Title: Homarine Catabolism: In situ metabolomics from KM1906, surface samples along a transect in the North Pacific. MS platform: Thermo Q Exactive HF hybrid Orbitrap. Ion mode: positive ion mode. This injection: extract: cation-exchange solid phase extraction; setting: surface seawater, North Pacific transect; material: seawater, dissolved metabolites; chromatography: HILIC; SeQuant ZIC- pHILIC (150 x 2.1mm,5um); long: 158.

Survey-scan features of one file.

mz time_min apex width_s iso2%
432.238 1.52 2.2e5 11 -
460.270 1.52 2.2e5 11 -
264.144 1.55 2.5e5 6 -
415.212 1.55 1.2e5 11 -
177.055 1.55 1.2e5 12 -
159.065 1.57 5.9e5 9 -
223.096 1.57 1.2e5 15 -
236.113 1.58 1.6e6 10 -
209.154 1.58 9.3e4 18 -
105.034 1.61 2.9e5 5 -
367.094 1.61 2.2e5 12 -
171.138 1.61 9.8e4 11 -
239.128 1.63 1.2e6 10 -
158.027 1.63 6.5e5 19 5
183.078 1.63 3.7e5 8 -
101.060 1.63 3.0e5 12 -
119.069 1.63 3.0e5 21 -
260.151 1.63 2.1e5 17 -
181.122 1.63 1.9e5 14 -
235.154 1.63 1.7e5 9 -
185.117 1.63 1.4e5 7 -
195.138 1.63 1.3e5 13 -
252.181 1.64 1.3e5 10 -
280.212 1.64 1.1e5 8 -
163.075 1.66 1.5e6 10 -
158.154 1.66 5.1e5 9 -
191.164 1.66 2.3e5 9 -
232.120 1.66 2.2e5 17 -
98.985 1.66 1.8e5 8 -
272.186 1.66 1.7e5 10 -
272.970 1.66 1.6e5 50 -
199.181 1.67 2.5e6 10 -
259.148 1.67 1.5e6 16 -
124.087 1.67 6.3e5 98 -
284.186 1.67 4.9e5 12 -
141.000 1.67 4.0e5 22 -
224.186 1.67 2.9e5 7 -
202.144 1.67 1.9e5 8 -
255.159 1.67 1.8e5 8 -
188.128 1.67 1.8e5 6 -
192.138 1.67 1.3e5 10 -
221.138 1.67 1.2e5 9 -
230.175 1.67 1.2e5 11 -
109.065 1.67 1.1e5 10 -
123.081 1.67 1.0e5 22 -
266.196 1.67 1.0e5 8 -
177.149 1.67 9.8e4 9 -
309.227 1.67 9.3e4 9 -
118.065 1.69 3.6e6 22 -
207.159 1.69 5.4e5 7 -
228.069 1.69 5.4e5 12 6
234.134 1.69 3.9e5 8 -
130.086 1.69 3.3e5 4 -
300.217 1.69 2.4e5 8 -
245.095 1.69 1.8e5 10 -
97.065 1.69 1.4e5 22 -
111.081 1.69 1.4e5 8 -
238.165 1.69 1.3e5 9 -
252.217 1.69 1.0e5 6 -
172.170 1.69 9.1e4 9 -
217.107 1.71 1.0e6 7 -
105.034 1.71 6.3e5 6 -
273.127 1.71 2.5e5 8 -
173.081 1.71 2.3e5 7 -
153.091 1.71 1.9e5 13 -
95.050 1.71 1.9e5 12 -
169.086 1.71 1.7e5 11 -
228.196 1.71 1.7e5 18 -
115.076 1.71 1.5e5 15 -
171.102 1.71 1.4e5 9 -
147.102 1.71 1.1e5 6 -
200.128 1.71 9.7e4 11 -
183.138 1.71 9.1e4 11 -
163.133 1.72 2.3e7 6 -
180.159 1.72 7.4e6 6 -
149.060 1.72 2.8e6 6 -
107.071 1.72 2.0e6 6 -
211.097 1.72 1.2e6 8 -
251.185 1.72 1.0e6 9 -
208.191 1.72 7.3e5 6 -
256.154 1.72 4.0e5 10 -
144.138 1.72 3.1e5 8 -
234.077 1.72 2.8e5 117 -
228.123 1.72 2.7e5 6 -
101.097 1.72 2.0e5 6 -
83.086 1.72 1.7e5 6 -
169.122 1.72 1.6e5 13 -
98.097 1.72 1.6e5 29 -
262.165 1.72 1.3e5 10 -
170.027 1.72 1.1e5 14 -
296.243 1.72 1.1e5 7 -
148.097 1.72 1.0e5 7 -
268.212 1.72 9.2e4 9 -
174.113 1.72 8.8e4 7 -
89.060 1.74 8.2e5 6 18
130.086 1.74 5.1e5 5 -
191.128 1.74 2.4e5 16 -
210.058 1.74 1.2e5 25 -
230.140 1.74 9.6e4 19 -
204.102 1.75 2.4e5 7 -
208.154 1.75 1.9e5 7 -
73.065 1.77 6.1e5 5 -
183.102 1.77 2.8e5 10 -
237.170 1.77 1.5e5 8 -
130.123 1.77 1.4e5 7 -
274.201 1.77 1.1e5 16 -
150.091 1.77 1.1e5 16 -
81.045 1.77 9.4e4 189 -
89.072 1.77 9.2e4 9 -
171.149 1.78 1.1e7 8 -
198.185 1.78 4.2e6 11 1
149.117 1.78 8.2e5 6 12
275.142 1.78 4.2e5 7 -
230.085 1.78 3.3e5 8 -
213.160 1.78 2.5e5 9 -
246.170 1.78 2.5e5 8 -
166.144 1.78 2.0e5 6 -
155.107 1.78 1.9e5 12 -
212.074 1.78 1.7e5 10 -
241.228 1.78 1.3e5 9 -
123.117 1.78 1.1e5 21 -
168.138 1.78 9.8e4 16 -
146.118 1.78 9.3e4 9 -
196.170 1.80 9.6e6 11 -
218.139 1.80 1.2e5 8 -
179.128 1.80 1.2e5 5 -
109.102 1.81 1.5e5 36 -
286.053 1.81 1.1e5 6 -
379.332 1.81 8.9e4 7 -
194.154 1.83 1.1e6 9 -
225.196 1.83 3.6e5 18 -
179.064 1.83 3.3e5 9 -
432.281 1.83 2.0e5 9 -
141.091 1.83 1.3e5 8 -
264.069 1.83 9.2e4 8 -
193.144 1.84 1.4e6 6 -
367.332 1.84 3.0e5 7 -
238.201 1.84 2.6e5 7 -
196.118 1.84 2.2e5 6 -
156.138 1.84 1.5e5 16 -
179.092 1.84 1.1e5 6 -
184.170 1.86 4.2e7 10 1
142.123 1.86 7.5e5 8 -
210.170 1.86 6.0e5 7 -
229.227 1.86 2.3e5 11 -
136.076 1.86 2.0e5 7 -
117.091 1.86 1.8e5 9 -
229.191 1.86 1.1e5 7 -
139.112 1.86 9.5e4 16 -
135.102 1.87 1.4e6 6 -
388.254 1.87 3.5e5 8 -
152.128 1.87 2.6e5 6 -
172.076 1.87 2.0e5 7 -
128.954 1.87 1.9e5 20 -
195.092 1.87 1.6e5 11 -
347.243 1.87 1.3e5 10 -
139.075 1.87 1.0e5 10 -
159.113 1.87 9.7e4 7 -
223.154 1.87 9.2e4 12 -
165.112 1.89 3.3e5 7 -
182.139 1.89 2.5e5 6 -
198.149 1.89 1.6e5 17 -
134.090 1.89 1.2e5 11 -
128.107 1.90 1.8e5 17 -
344.228 1.92 4.6e5 8 6
156.081 1.92 1.1e5 8 -
125.036 1.93 1.6e5 5 -
166.086 1.95 1.8e6 7 -
125.060 1.95 9.0e4 7 -
300.202 1.96 5.1e5 7 -
283.175 1.96 2.0e5 7 -
179.128 1.96 1.5e5 8 -
162.091 1.96 1.3e5 14 -
168.102 1.96 9.3e4 9 -
229.155 1.96 9.2e4 7 -
196.155 1.96 8.6e4 6 -
143.107 1.98 2.0e5 7 -
244.191 1.98 1.4e5 8 -
126.092 1.98 1.2e5 12 -
107.086 1.98 1.2e5 34 -
154.086 1.98 1.1e5 9 -
125.096 1.98 1.0e5 15 -
289.249 1.98 9.0e4 7 -
220.097 1.98 8.8e4 9 -
151.092 1.99 1.4e5 7 -
226.180 1.99 1.3e5 8 -
121.086 1.99 1.2e5 6 -
130.065 1.99 8.6e4 8 -
167.107 2.01 3.9e5 10 -
185.117 2.01 1.8e5 10 -
148.076 2.01 1.4e5 9 -
248.186 2.03 2.5e5 10 -
190.050 2.04 1.1e6 6 -
239.149 2.04 8.4e5 6 -
256.176 2.04 4.3e5 6 -
211.087 2.04 1.8e5 13 -
172.039 2.04 1.7e5 6 -
100.076 2.06 2.4e6 6 -
250.086 2.06 4.3e5 9 -
138.091 2.06 3.0e5 9 -
172.133 2.07 1.7e5 28 -
152.128 2.09 6.4e5 7 -
135.102 2.09 5.3e5 7 -
117.091 2.09 1.9e5 7 -
127.039 2.09 1.2e5 6 -
244.986 2.09 1.1e5 9 -
117.103 2.09 1.1e5 7 -
268.061 2.09 1.0e5 9 -
302.196 2.10 1.4e5 7 -
114.092 2.12 2.5e7 7 -
155.118 2.12 2.3e5 6 -
211.144 2.12 2.1e5 7 -
536.210 2.12 2.0e5 5 -
219.057 2.12 1.5e5 6 -
291.137 2.12 1.1e5 6 -
115.089 2.12 1.1e5 6 -
195.123 2.13 2.9e6 6 -
212.149 2.13 5.5e5 6 -
103.087 2.13 2.2e5 6 -
124.076 2.13 1.9e5 12 -
98.097 2.13 1.5e5 223 -
264.066 2.13 1.3e5 14 -
240.181 2.13 1.1e5 6 -
134.060 2.15 1.1e5 5 -
166.098 2.15 8.6e4 510 -
200.165 2.17 1.1e5 13 -
135.097 2.18 5.0e5 7 -
182.154 2.20 1.1e5 8 -
138.055 2.20 1.1e5 7 -
154.050 2.21 2.1e5 5 -
146.060 2.23 2.0e6 6 -
224.071 2.23 1.2e6 6 -
239.082 2.23 9.9e5 7 -
227.175 2.23 4.0e5 6 -
172.076 2.23 3.0e5 6 -
251.082 2.23 2.2e5 7 -
202.180 2.23 1.6e5 7 -
155.107 2.23 1.5e5 5 -
188.128 2.23 1.3e5 7 -
241.060 2.23 1.0e5 24 -
161.071 2.23 9.6e4 7 -
151.097 2.24 4.1e6 4 -
168.123 2.24 2.8e6 4 8
200.071 2.24 1.1e6 4 -
188.071 2.24 8.2e5 5 -
284.197 2.24 7.4e5 5 -
223.971 2.24 7.0e5 6 105
214.050 2.24 6.6e5 4 -
110.060 2.24 6.2e5 5 -
225.066 2.24 4.3e5 6 -
226.050 2.24 3.9e5 5 -
196.154 2.24 3.3e5 4 -
130.086 2.24 3.3e5 5 -
198.055 2.24 3.1e5 6 -
190.050 2.24 3.1e5 5 -
158.118 2.24 3.1e5 7 -
213.066 2.24 2.7e5 5 -
223.087 2.24 2.5e5 7 -
266.081 2.24 2.4e5 5 -
116.017 2.24 2.4e5 4 -
98.061 2.24 2.3e5 4 -
216.066 2.24 2.0e5 4 -
95.086 2.24 1.7e5 6 -
202.086 2.24 1.5e5 6 -
94.066 2.24 1.5e5 102 -
198.149 2.24 1.5e5 4 -
156.102 2.24 1.5e5 7 -
290.207 2.24 1.2e5 5 -
169.086 2.24 1.1e5 5 -
232.154 2.24 1.1e5 5 -
216.160 2.24 1.1e5 4 -
227.139 2.24 1.1e5 6 -
173.071 2.24 1.1e5 37 -
169.102 2.24 1.1e5 5 -
187.144 2.24 1.0e5 4 -
171.055 2.24 9.9e4 7 -
172.097 2.24 9.9e4 7 -
137.071 2.24 9.3e4 6 -
245.150 2.24 9.2e4 6 -
172.039 2.24 9.2e4 6 -
242.045 2.24 9.1e4 4 -
174.055 2.26 3.0e7 4 -
247.167 2.26 4.5e6 5 1
124.087 2.26 2.3e6 5 -
239.139 2.26 1.2e6 5 -
88.040 2.26 6.8e5 4 -
150.076 2.26 5.0e5 4 -
197.071 2.26 3.1e5 22 -
201.066 2.26 2.7e5 5 -
144.102 2.26 2.6e5 7 -
89.060 2.26 2.3e5 5 -
186.113 2.26 2.1e5 5 -
152.071 2.26 1.1e5 9 -
206.140 2.26 9.9e4 5 -
261.121 2.26 9.4e4 5 -
130.065 2.26 9.0e4 4 -
227.045 2.26 8.9e4 4 -
248.164 2.26 8.9e4 4 -
189.066 2.27 2.1e5 6 -
119.061 2.29 4.7e5 11 -
89.108 2.29 2.6e5 99 -
122.024 2.32 1.7e5 14 -
62.982 2.32 8.9e4 39 -
140.034 2.34 1.0e6 15 -
141.113 2.34 8.8e4 168 -
125.071 2.35 4.3e5 16 -
225.207 2.35 1.3e5 43 -
128.954 2.40 2.9e5 29 -
314.185 2.45 1.7e5 35 -
359.243 2.45 1.3e5 31 -
89.071 2.48 2.6e5 17 -
147.055 2.53 3.9e5 36 -
144.982 2.53 2.5e5 26 -
146.980 2.53 1.2e5 14 -
146.060 2.56 2.0e6 20 -
88.113 2.57 9.6e4 187 -
138.055 2.64 1.9e5 58 -
190.050 2.64 1.4e5 60 -
97.040 2.73 5.4e5 17 -
96.045 2.76 2.1e6 21 -
131.075 3.00 8.9e4 20 -
175.039 3.01 2.0e5 23 -
70.066 3.06 3.9e5 330 -
112.062 3.06 1.9e5 7 -
75.100 3.06 1.8e5 117 -
120.056 3.06 9.0e4 46 -
86.061 3.08 1.4e5 38 -
114.111 3.26 1.4e5 21 -
128.954 3.37 2.1e5 119 -
131.118 3.39 2.3e5 207 -
341.104 3.40 5.4e5 311 -
140.034 3.40 2.2e5 20 -
297.050 3.40 1.3e5 309 -
87.092 3.42 2.8e5 100 -
122.024 3.45 1.5e5 21 -
269.035 3.59 2.9e5 345 -
75.056 3.59 1.2e5 30 -
296.046 3.61 3.0e6 355 -
114.111 3.62 1.3e5 52 -
125.043 3.62 1.1e5 7 -
116.071 3.75 1.2e6 26 -
124.040 3.81 3.4e6 35 1
125.043 3.86 2.4e5 21 -
110.060 4.01 1.4e5 31 -
112.062 4.34 2.5e5 18 -
86.061 4.36 1.4e5 166 -
97.040 4.36 9.6e4 52 -
190.050 4.39 5.0e5 43 -
102.092 4.39 1.1e5 628 -
383.153 4.40 1.9e5 41 -
324.077 4.42 1.3e5 175 -
114.111 4.65 1.4e5 178 -
85.051 4.67 4.6e5 19 -
100.076 4.67 2.0e5 22 -
128.954 4.76 1.7e5 7 -
163.050 4.76 1.6e5 47 -
277.199 4.76 1.3e5 807 -
96.045 4.87 4.5e6 28 -
141.047 4.90 1.5e5 33 -
520.356 5.02 1.0e5 29 -
292.014 5.02 9.7e4 388 -
107.967 5.05 2.2e5 15 -
338.342 5.07 5.9e5 791 -
116.107 5.09 2.3e5 18 -
265.004 5.09 2.3e5 596 -
107.967 5.19 1.9e5 5 -
135.097 5.26 9.6e4 8 -
107.967 5.27 2.0e5 15 -
136.994 5.29 1.5e5 32 -
97.084 5.32 1.6e5 6 -
143.083 5.33 5.4e5 6 -
135.097 5.33 1.4e5 5 -
181.102 5.38 3.3e5 29 -
212.074 5.38 9.7e4 22 -
112.062 5.39 2.6e5 11 -
100.076 5.39 2.6e5 118 -
97.077 5.39 9.4e4 339 -
75.100 5.42 1.8e5 130 -
135.097 5.44 1.7e5 7 -
141.113 5.44 9.2e4 38 -
97.084 5.45 3.2e5 10 -
136.051 5.45 1.0e5 27 -
81.045 5.45 9.4e4 267 -
241.155 5.45 8.9e4 391 -
83.061 5.47 3.8e6 598 -
207.124 5.47 3.4e5 564 -
87.092 5.47 2.5e5 77 -
116.107 5.53 2.5e5 40 -
97.084 5.57 3.6e5 5 -
112.062 5.59 1.1e5 16 -
135.097 5.62 1.6e5 12 -
138.055 5.62 1.2e5 33 -
97.084 5.64 3.7e5 6 -
98.091 5.67 1.2e5 24 -
142.077 5.68 2.3e6 36 -
199.127 5.68 1.8e5 30 -
141.074 5.73 4.8e7 33 -
142.080 5.73 1.5e7 33 -
96.081 5.73 4.2e5 84 -
97.084 5.73 3.7e5 13 -
